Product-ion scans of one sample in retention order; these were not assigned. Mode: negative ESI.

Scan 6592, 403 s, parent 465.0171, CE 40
{"data": {"61.9835": 16, "78.9583": 21, "112.9854": 20, "152.9958": 38, "240.9908": 40, "248.9969": 24, "252.9908": 43, "268.9856": 22, "288.9933": 41, "290.9909": 61, "297.0010": 28, "308.9992": 22, "316.9885": 21, "318.9866": 35, "321.0018": 29, "329.1775": 27, "334.9972": 23, "336.9958": 36, "341.0042": 26, "342.3491": 20, "356.9900": 32, "364.9935": 66, "376.9896": 55, "384.9975": 62, "404.9906": 88, "425.0038": 100, "445.0035": 97}}

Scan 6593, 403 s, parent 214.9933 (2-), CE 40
{"data": {"53.1058": 1, "61.2433": 1, "62.4689": 1, "62.4718": 1, "71.4185": 1, "71.6131": 1, "77.9968": 1, "105.8436": 1, "116.9948": 6, "128.9946": 10, "147.0073": 2, "149.0020": 1, "164.9969": 3, "166.9920": 21, "175.0014": 3, "186.9836": 1, "187.0008": 3, "194.9873": 37, "195.0067": 5, "195.0265": 1, "214.9932": 100, "290.7969": 1, "301.0047": 5, "358.4991": 1}}

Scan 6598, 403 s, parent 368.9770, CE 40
{"data": {"71.0494": 3, "83.0495": 3, "118.9914": 13, "136.9318": 2, "146.9611": 2, "164.9267": 9, "168.9652": 3, "168.9886": 100, "174.9570": 3, "204.9908": 3, "213.7723": 14, "216.9915": 3, "218.9858": 27, "225.1494": 9, "232.9174": 4, "232.9868": 3, "237.1513": 2, "240.9921": 3, "252.9885": 5, "264.9912": 2, "268.9868": 3, "280.9834": 5, "282.9851": 3, "288.9941": 8, "300.9856": 4, "302.9906": 3, "308.9959": 8, "309.2073": 6, "328.9911": 16, "340.9879": 3, "348.9893": 13}}

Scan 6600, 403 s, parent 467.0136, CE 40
{"data": {"51.0410": 16, "84.9476": 16, "112.9856": 18, "182.9887": 20, "266.9909": 25, "268.9919": 23, "290.9904": 42, "300.9714": 34, "301.0087": 28, "302.9912": 64, "320.9998": 26, "322.9956": 36, "338.9939": 56, "340.9895": 53, "358.9980": 30, "363.0091": 26, "366.9872": 33, "376.9881": 25, "386.9956": 51, "397.0009": 26, "406.9869": 86, "426.9983": 100, "446.9938": 90}}

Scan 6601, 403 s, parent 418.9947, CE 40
{"data": {"92.9955": 11, "154.9923": 9, "195.7691": 6, "204.9908": 7, "214.2392": 100, "214.9947": 10, "216.9912": 8, "235.0007": 7, "240.9923": 13, "252.9934": 19, "264.9939": 20, "266.9880": 12, "271.0035": 14, "278.9895": 6, "288.9908": 12, "290.9917": 32, "292.9860": 11, "298.9976": 18, "300.9858": 28, "302.9860": 29, "309.0005": 9, "309.9873": 10, "310.9981": 11, "312.9934": 10, "314.9865": 8, "318.9886": 23, "328.9879": 10, "330.9851": 11, "338.9937": 62, "350.9921": 16, "351.2188": 7, "352.9888": 9, "354.9884": 8, "358.9902": 60, "378.9917": 71, "399.0007": 74}}

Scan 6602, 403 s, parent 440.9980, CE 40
{"data": {"110.9753": 10, "116.9957": 10, "146.9606": 39, "174.9556": 66, "178.9917": 7, "214.1451": 66, "214.1714": 21, "226.9947": 6, "228.9905": 7, "244.9862": 8, "252.1667": 6, "264.9939": 17, "266.9899": 18, "274.9953": 7, "292.9880": 13, "300.9702": 12, "301.0078": 9, "302.9887": 10, "304.9139": 55, "312.9919": 9, "314.9896": 17, "316.9872": 24, "320.9945": 9, "333.0007": 9, "336.9930": 13, "340.9908": 18, "350.9897": 9, "352.9915": 20, "360.9957": 16, "373.2618": 8, "380.9875": 36, "400.9968": 38, "420.9999": 44, "421.8444": 6, "431.1769": 7, "441.0045": 100}}

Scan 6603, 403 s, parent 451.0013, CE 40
{"data": {"57.9559": 9, "88.0933": 10, "110.9762": 27, "112.9850": 11, "150.9543": 8, "166.9941": 13, "178.9654": 14, "214.9715": 17, "214.9968": 100, "216.9921": 15, "228.9908": 9, "246.9404": 11, "247.0009": 9, "264.9906": 18, "266.9879": 14, "274.0164": 10, "278.9898": 13, "283.0039": 10, "300.9824": 17, "302.9889": 11, "314.9913": 13, "326.9909": 15, "330.9916": 13, "334.9975": 13, "340.9874": 17, "342.9830": 21, "344.9852": 9, "346.9962": 11, "350.9955": 36, "362.9983": 13, "364.9934": 12, "366.9867": 12, "370.9977": 37, "390.9955": 73, "411.0009": 64, "431.0057": 69}}

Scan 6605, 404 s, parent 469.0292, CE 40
{"data": {"82.9267": 12, "92.9952": 16, "112.9854": 32, "128.9981": 12, "187.0006": 17, "213.9678": 31, "214.0049": 82, "214.0432": 25, "214.0787": 12, "252.9895": 16, "264.9928": 47, "265.1467": 48, "266.9879": 20, "278.9903": 26, "284.9991": 25, "285.8042": 14, "300.9897": 58, "302.9917": 27, "305.0060": 17, "312.9940": 21, "325.0123": 29, "340.9881": 18, "342.9886": 21, "345.0205": 17, "348.9947": 21, "364.9875": 17, "368.9926": 27, "388.9954": 65, "408.9992": 67, "428.9951": 64, "449.0085": 100}}

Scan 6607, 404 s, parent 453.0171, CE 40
{"data": {"112.9846": 100, "180.9726": 22, "248.9605": 40, "300.9963": 3, "316.9472": 5, "373.0013": 3, "392.9925": 3, "412.9981": 3, "433.0038": 5}}

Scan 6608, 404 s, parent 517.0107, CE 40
{"data": {"88.0082": 9, "108.9906": 10, "146.9621": 11, "170.9877": 9, "174.9562": 11, "176.9596": 9, "188.7732": 8, "198.0041": 8, "215.7872": 100, "264.9926": 15, "290.9921": 10, "300.9896": 31, "352.9879": 13, "372.9953": 17, "391.0072": 11, "416.9857": 15, "436.9904": 12, "456.9995": 15, "477.0095": 30, "497.0107": 24}}

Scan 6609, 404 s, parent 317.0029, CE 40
{"data": {"112.9846": 100, "180.9725": 11, "248.9607": 3, "256.9830": 2, "276.9878": 3, "296.9951": 3}}

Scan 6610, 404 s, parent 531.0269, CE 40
{"data": {"59.0130": 18, "102.9485": 12, "112.9854": 9, "146.9387": 8, "159.9670": 6, "190.9293": 14, "213.9632": 100, "223.0036": 6, "300.9778": 16, "302.9898": 7, "322.9975": 8, "346.9948": 10, "366.9967": 8, "387.0089": 10, "408.0524": 7, "410.9935": 8, "430.9971": 8, "450.9966": 14, "471.0052": 19, "491.0088": 14, "511.0048": 20}}

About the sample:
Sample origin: Triticum aestivum
Mass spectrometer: Thermo Q Exactive HF-X Orbitrap
Method: negative polarity, C18
Extract: 80% methanol
Strain: Zhengmai 7698
Material: grain
This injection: cultivar: ZM7698; sample source: wheat grains
Data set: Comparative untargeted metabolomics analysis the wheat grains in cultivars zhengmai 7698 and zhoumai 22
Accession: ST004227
